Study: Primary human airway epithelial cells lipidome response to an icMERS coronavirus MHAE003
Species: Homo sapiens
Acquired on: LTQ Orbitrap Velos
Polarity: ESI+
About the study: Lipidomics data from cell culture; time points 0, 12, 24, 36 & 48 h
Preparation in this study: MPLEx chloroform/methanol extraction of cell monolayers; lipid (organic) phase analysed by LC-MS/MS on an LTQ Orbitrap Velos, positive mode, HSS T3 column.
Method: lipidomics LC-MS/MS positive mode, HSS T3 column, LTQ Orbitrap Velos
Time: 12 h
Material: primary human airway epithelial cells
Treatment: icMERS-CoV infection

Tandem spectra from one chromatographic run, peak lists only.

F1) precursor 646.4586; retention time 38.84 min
{174.1481, 100}
{548.8423, 7}
{570.6817, 4}
{586.5178, 5}
{627.4670, 5}
{628.6287, 77}
{629.7094, 16}

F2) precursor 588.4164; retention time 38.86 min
{446.1873, 5}
{470.4851, 5}
{473.5727, 100}
{478.3884, 10}
{503.5024, 13}
{507.4385, 6}
{514.6996, 9}
{515.6124, 8}
{525.5211, 14}
{526.5450, 8}
{527.7750, 14}
{528.6281, 14}
{529.6911, 21}
{530.6345, 44}
{531.6541, 8}
{532.6147, 5}
{538.5555, 7}
{543.5700, 19}
{544.7092, 6}
{545.5955, 20}
{546.5735, 8}
{553.4804, 17}
{556.6606, 5}
{560.8001, 7}
{567.1853, 6}
{569.9163, 21}
{570.6846, 69}
{571.6406, 42}

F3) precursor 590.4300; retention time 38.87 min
{280.2065, 61}
{311.3843, 20}
{473.7631, 7}
{475.5678, 4}
{478.6520, 5}
{489.2224, 4}
{505.4782, 5}
{527.6091, 7}
{530.6238, 6}
{531.3917, 5}
{532.6230, 7}
{545.6137, 14}
{554.4042, 5}
{571.6073, 9}
{572.6440, 48}
{573.5712, 100}
{574.6539, 6}

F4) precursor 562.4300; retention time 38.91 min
{376.2409, 5}
{417.6855, 4}
{441.3071, 4}
{467.3417, 79}
{473.5132, 54}
{474.5477, 30}
{477.4819, 5}
{484.4040, 6}
{499.7412, 6}
{500.5312, 25}
{502.5443, 15}
{503.5441, 6}
{505.7960, 9}
{506.5954, 7}
{517.6566, 10}
{518.7068, 8}
{519.7242, 8}
{543.8196, 46}
{544.6199, 100}
{545.4904, 25}

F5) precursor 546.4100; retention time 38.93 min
{473.4948, 100}
{474.4813, 16}
{483.5917, 5}
{490.5165, 5}
{511.6135, 4}
{527.7262, 15}
{528.6253, 24}
{529.5803, 54}

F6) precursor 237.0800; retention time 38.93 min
{116.9680, 100}
{134.9785, 11}
{195.0359, 82}

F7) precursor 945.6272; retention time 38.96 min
{361.2974, 29}
{417.3712, 34}
{473.4216, 100}

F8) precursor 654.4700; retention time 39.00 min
{182.1334, 100}
{549.5961, 8}
{567.5302, 8}
{591.5645, 6}
{596.7700, 4}
{636.7299, 8}
{637.5222, 10}

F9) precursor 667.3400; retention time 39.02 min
{195.1263, 100}
{582.5527, 7}
{649.7235, 8}

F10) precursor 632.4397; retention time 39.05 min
{142.1360, 10}
{491.5821, 6}
{519.6573, 7}
{520.6260, 5}
{527.5999, 31}
{545.5930, 13}
{556.5726, 4}
{572.5173, 7}
{574.8206, 4}
{576.6414, 5}
{586.7446, 4}
{613.6972, 4}
{614.6234, 100}
{615.6319, 16}
{623.9802, 5}

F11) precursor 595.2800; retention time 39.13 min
{239.2899, 35}
{322.1440, 25}
{576.9070, 14}
{577.7728, 27}
{578.4294, 100}

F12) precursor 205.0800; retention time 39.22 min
{109.0147, 15}
{131.1492, 11}
{135.1449, 18}
{142.1393, 8}
{143.1533, 25}
{146.1062, 15}
{149.9409, 25}
{164.8717, 11}
{169.9500, 5}
{187.0651, 100}
{193.1638, 11}

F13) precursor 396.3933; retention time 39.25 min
{138.9362, 71}
{168.1484, 35}
{183.1662, 47}
{185.1109, 54}
{225.2543, 40}
{267.8181, 69}
{278.3189, 43}
{282.1939, 100}
{294.3024, 38}
{296.3429, 25}
{310.9498, 28}
{319.3180, 29}
{333.6694, 40}
{340.3923, 65}
{346.6741, 26}
{353.3358, 26}
{361.4322, 73}
{364.7199, 65}
{366.9949, 58}
{376.4071, 37}
{380.1278, 65}

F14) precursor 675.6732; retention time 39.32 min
{105.8805, 5}
{126.1384, 5}
{148.8996, 6}
{182.2294, 6}
{184.0733, 100}
{275.7370, 5}
{321.3161, 9}
{338.3414, 25}
{358.4160, 6}
{524.7377, 6}
{560.1061, 6}
{567.1403, 7}
{567.5668, 6}
{622.8984, 6}

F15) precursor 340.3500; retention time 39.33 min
{97.0802, 73}
{98.1203, 72}
{111.1480, 71}
{125.1471, 64}
{129.1570, 45}
{136.1238, 60}
{137.1700, 56}
{139.1116, 62}
{142.1301, 61}
{149.1764, 90}
{164.1599, 66}
{177.2204, 55}
{199.2517, 100}
{220.1841, 54}
{226.2505, 56}
{270.3350, 78}
{324.2190, 68}

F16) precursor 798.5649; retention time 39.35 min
{184.1401, 100}
{522.6699, 5}
{657.7307, 5}
{739.7762, 11}
{762.7395, 4}
{780.7703, 68}
{781.6635, 5}

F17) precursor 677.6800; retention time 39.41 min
{165.1158, 7}
{184.1414, 14}
{227.2522, 10}
{241.3034, 14}
{285.3160, 7}
{304.3742, 42}
{305.3780, 27}
{341.3342, 51}
{381.4663, 7}
{516.6232, 7}
{517.5837, 7}
{546.1219, 8}
{553.5326, 89}
{554.4637, 25}
{558.8681, 8}
{561.7281, 7}
{590.7337, 11}
{592.8331, 14}
{601.6185, 10}
{603.5386, 9}
{617.7787, 28}
{619.7618, 19}
{621.6667, 12}
{624.0867, 9}
{659.6674, 100}
{660.4573, 16}
{661.3792, 12}
{677.6878, 92}

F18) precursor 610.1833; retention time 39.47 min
{149.0448, 15}
{167.0553, 6}
{221.0840, 23}
{239.0945, 15}
{281.0508, 11}
{285.0095, 29}
{299.0615, 22}
{344.9760, 5}
{355.0696, 100}
{400.9847, 9}
{415.0361, 9}
{418.9946, 8}

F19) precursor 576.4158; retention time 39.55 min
{239.2249, 12}
{321.4000, 5}
{432.7197, 7}
{457.5292, 7}
{458.6806, 6}
{476.5423, 10}
{477.7117, 5}
{488.8488, 7}
{489.5671, 28}
{491.3875, 14}
{500.4644, 5}
{513.7284, 11}
{516.5088, 33}
{518.7297, 11}
{519.4773, 7}
{520.2166, 7}
{523.8104, 6}
{529.5725, 9}
{530.6128, 6}
{531.6754, 29}
{532.4284, 8}
{540.7051, 15}
{541.7393, 5}
{544.6272, 7}
{557.7266, 44}
{558.6405, 100}
{559.6355, 33}
{560.7935, 5}

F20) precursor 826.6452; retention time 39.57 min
{184.0732, 85}
{207.9991, 10}
{224.2180, 6}
{243.8183, 7}
{284.3307, 100}
{286.9899, 22}
{318.9531, 8}
{344.1377, 5}
{346.1016, 6}
{569.0553, 6}
{619.0507, 7}
{623.5305, 6}
{641.5073, 22}
{672.3113, 6}
{679.8215, 8}
{684.2917, 7}
{774.0219, 7}
{783.4955, 6}
{788.8398, 6}

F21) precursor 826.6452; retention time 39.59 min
{184.2158, 5}
{458.9368, 5}
{488.7617, 9}
{489.5970, 100}
{521.8334, 8}
{545.6549, 5}
{583.6625, 4}
{625.5835, 4}
{626.6838, 5}
{641.7839, 42}
{685.9464, 5}
{696.7467, 14}
{708.7280, 8}
{709.8342, 4}
{728.8511, 5}
{741.6069, 4}
{749.7048, 11}
{767.1589, 14}
{767.8002, 29}
{768.8784, 6}
{782.8127, 9}
{808.7281, 49}
{809.6500, 11}

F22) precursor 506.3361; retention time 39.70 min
{169.1875, 5}
{278.3124, 6}
{390.4718, 4}
{446.5289, 11}
{447.4555, 6}
{461.5210, 8}
{471.5177, 8}
{487.7872, 5}
{488.5954, 100}
{489.4821, 18}
{498.0147, 8}

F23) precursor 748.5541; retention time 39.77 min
{184.1818, 7}
{730.9559, 22}
{731.7397, 100}

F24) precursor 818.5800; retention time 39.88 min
{184.1458, 12}
{633.8525, 21}
{704.7063, 5}
{784.8401, 36}
{800.8289, 100}
{801.7480, 5}

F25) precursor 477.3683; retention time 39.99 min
{151.1367, 6}
{401.4411, 16}
{418.9125, 5}
{421.4313, 15}
{459.5457, 100}
{460.5531, 24}

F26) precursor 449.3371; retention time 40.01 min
{335.6960, 32}
{337.7303, 24}
{359.3919, 15}
{363.3683, 11}
{372.0649, 11}
{375.2812, 17}
{388.9956, 40}
{392.4359, 27}
{394.6518, 17}
{403.4323, 27}
{405.3958, 19}
{417.4476, 46}
{430.8898, 45}
{432.4190, 100}
{433.4621, 60}
{440.5136, 15}
{441.2023, 12}

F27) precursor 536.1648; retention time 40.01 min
{149.0448, 49}
{167.0554, 19}
{221.0840, 10}
{223.0633, 9}
{239.0945, 7}
{264.2684, 4}
{281.0511, 57}
{299.0617, 100}
{341.0175, 8}
{344.9762, 23}
{359.0283, 16}
{415.0364, 43}
{417.8568, 5}
{476.8698, 6}

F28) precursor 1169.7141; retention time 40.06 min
{243.2484, 62}
{454.0468, 56}
{517.6527, 56}
{571.4532, 60}
{635.6381, 45}
{743.0338, 59}
{785.5604, 49}
{813.6764, 60}
{833.8926, 57}
{873.3235, 56}
{887.7656, 74}
{931.8965, 76}
{981.8156, 47}
{989.6614, 45}
{1040.9957, 46}
{1072.1552, 57}
{1073.3253, 67}
{1083.2284, 81}
{1084.7985, 56}
{1086.2985, 40}
{1109.8392, 54}
{1110.5549, 46}
{1121.9227, 47}
{1134.2566, 100}
{1135.6953, 70}
{1139.5032, 47}
{1147.1628, 47}
{1153.3630, 83}

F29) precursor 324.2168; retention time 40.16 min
{74.0761, 9}
{99.1381, 6}
{109.9839, 21}
{123.1253, 14}
{178.1135, 8}
{181.1913, 11}
{184.8737, 8}
{194.0356, 4}
{197.2102, 12}
{198.1703, 9}
{210.2482, 14}
{212.0962, 7}
{236.2906, 5}
{252.2917, 12}
{254.2088, 16}
{264.2191, 23}
{265.7014, 18}
{274.2383, 4}
{279.3306, 100}
{280.2488, 14}
{281.2721, 8}
{293.7009, 7}
{307.2809, 15}

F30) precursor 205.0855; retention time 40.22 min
{72.9309, 5}
{81.0676, 6}
{135.1169, 24}
{145.1183, 14}
{146.0758, 15}
{149.1435, 100}
{188.2082, 25}
{194.1964, 5}

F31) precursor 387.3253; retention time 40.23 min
{173.1288, 7}
{201.2090, 100}
{219.2152, 8}
{369.4054, 11}
{370.3888, 5}

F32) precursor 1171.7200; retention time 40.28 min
{326.3448, 42}
{476.5642, 21}
{492.1423, 23}
{504.3767, 44}
{664.3600, 29}
{725.8580, 20}
{728.8577, 23}
{755.9672, 24}
{783.8002, 42}
{813.8322, 41}
{837.8824, 45}
{851.8889, 28}
{876.9760, 34}
{889.9030, 31}
{899.0417, 20}
{973.0488, 58}
{1009.9099, 20}
{1017.7445, 33}
{1029.0992, 32}
{1068.8793, 42}
{1071.1321, 51}
{1084.9861, 48}
{1086.6677, 27}
{1101.7509, 32}
{1127.8071, 20}
{1141.0178, 31}
{1145.5725, 90}
{1153.8812, 100}

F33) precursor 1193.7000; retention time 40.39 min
{900.5992, 14}
{901.6038, 40}
{902.6064, 100}
{1149.7126, 9}
{1193.7013, 7}

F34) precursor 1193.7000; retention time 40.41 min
{900.9363, 13}
{901.9469, 40}
{902.8560, 100}
{1176.1239, 7}

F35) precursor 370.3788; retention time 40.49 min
{109.1010, 5}
{116.9679, 18}
{195.0357, 100}
{310.9973, 7}

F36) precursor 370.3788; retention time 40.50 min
{93.0039, 5}
{96.9398, 9}
{102.8721, 5}
{113.8952, 5}
{148.0727, 6}
{160.9442, 5}
{175.1685, 5}
{198.7728, 5}
{206.2635, 9}
{237.1448, 11}
{253.1140, 5}
{253.9517, 10}
{269.0555, 7}
{280.9126, 5}
{283.9290, 7}
{295.2277, 17}
{299.1910, 7}
{299.8216, 6}
{300.7628, 24}
{309.2208, 10}
{310.7822, 11}
{312.1848, 16}
{327.2595, 5}
{329.1689, 100}
{330.2828, 17}
{336.6757, 13}
{353.4231, 85}
{354.2383, 12}

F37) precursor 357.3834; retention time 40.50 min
{115.0813, 80}
{127.1603, 18}
{129.1218, 6}
{168.1828, 5}
{180.9221, 7}
{217.2079, 21}
{229.0015, 16}
{232.2700, 12}
{245.2181, 78}
{269.2590, 10}
{288.7128, 14}
{301.7700, 12}
{313.3702, 75}
{314.9782, 33}
{316.2173, 12}
{337.9485, 9}
{338.6766, 10}
{340.3972, 100}
{341.0999, 33}
{347.7285, 13}
{352.3306, 14}

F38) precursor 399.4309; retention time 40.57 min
{129.1310, 5}
{199.1965, 13}
{255.2613, 24}
{273.3095, 14}
{299.2383, 100}
{300.0726, 7}
{381.4157, 39}
{382.4463, 7}

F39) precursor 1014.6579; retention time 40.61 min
{510.7302, 13}
{528.6912, 100}
{690.7181, 30}
{852.3175, 10}
{852.9479, 37}
{929.7437, 4}
{954.6520, 7}
{996.9137, 10}
{997.8711, 19}

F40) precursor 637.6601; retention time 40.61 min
{159.1516, 15}
{181.9672, 15}
{186.8256, 15}
{279.7028, 15}
{312.3233, 20}
{326.3406, 55}
{337.0245, 21}
{345.2704, 17}
{374.1546, 30}
{376.9435, 22}
{398.7705, 17}
{401.1673, 14}
{430.2209, 36}
{431.2236, 28}
{510.5844, 15}
{525.1782, 34}
{528.7852, 16}
{545.1641, 16}
{581.2414, 100}
{628.9030, 14}

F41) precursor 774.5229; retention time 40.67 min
{184.1005, 19}
{633.8558, 29}
{642.7662, 8}
{756.8184, 100}
{757.8242, 7}

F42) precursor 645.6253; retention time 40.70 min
{92.0684, 17}
{117.0900, 13}
{159.8703, 15}
{182.2265, 18}
{193.0959, 17}
{205.9588, 18}
{207.1874, 14}
{239.7376, 17}
{264.2617, 15}
{307.3666, 15}
{312.3213, 37}
{329.9428, 15}
{398.2165, 17}
{491.3814, 25}
{502.3263, 16}
{533.3868, 100}
{548.7836, 16}
{598.5091, 56}

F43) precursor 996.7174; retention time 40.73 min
{227.2756, 64}
{255.3174, 100}
{256.2208, 5}
{979.3143, 5}
{979.9832, 20}

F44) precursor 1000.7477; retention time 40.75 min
{227.2529, 60}
{255.2957, 100}
{387.4537, 5}
{983.9473, 14}

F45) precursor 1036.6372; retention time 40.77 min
{527.3820, 4}
{874.8611, 100}
{875.8331, 24}

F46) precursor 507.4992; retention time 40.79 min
{225.1305, 4}
{228.1160, 6}
{256.2631, 5}
{447.6610, 7}
{471.7581, 10}
{490.5778, 9}
{499.1140, 100}

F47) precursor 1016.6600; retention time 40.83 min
{510.7440, 11}
{511.7355, 26}
{512.8704, 9}
{528.6959, 48}
{529.6288, 71}
{530.7133, 53}
{547.7220, 16}
{658.6322, 9}
{690.3415, 9}
{691.0291, 10}
{691.8411, 18}
{692.8419, 33}
{818.8599, 7}
{829.7296, 7}
{838.7689, 15}
{852.8821, 10}
{854.0388, 31}
{854.9266, 100}
{855.8844, 10}
{874.6110, 11}
{915.5912, 9}
{932.1562, 11}
{954.8389, 7}
{956.9274, 8}
{967.3469, 10}
{981.1851, 11}
{998.9014, 38}
{999.8812, 9}

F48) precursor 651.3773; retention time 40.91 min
{184.0732, 24}
{185.0768, 5}
{483.1927, 12}
{539.2548, 100}
{595.3174, 52}
{651.3807, 12}

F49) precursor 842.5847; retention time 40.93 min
{184.0732, 100}
{227.2002, 18}
{283.0177, 14}
{361.2470, 4}
{548.8997, 6}
{657.5853, 9}

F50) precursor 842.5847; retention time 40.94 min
{524.6538, 4}
{530.1921, 6}
{531.1501, 7}
{582.8262, 7}
{657.7916, 100}
{701.5322, 7}
{719.7010, 4}
{728.7136, 6}
{779.7302, 6}
{783.5592, 8}
{784.8931, 6}
{806.9257, 5}
{808.8422, 37}
{824.8113, 60}
{825.7871, 21}

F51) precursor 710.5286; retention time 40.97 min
{184.0765, 100}
{652.6970, 10}
{693.6451, 4}
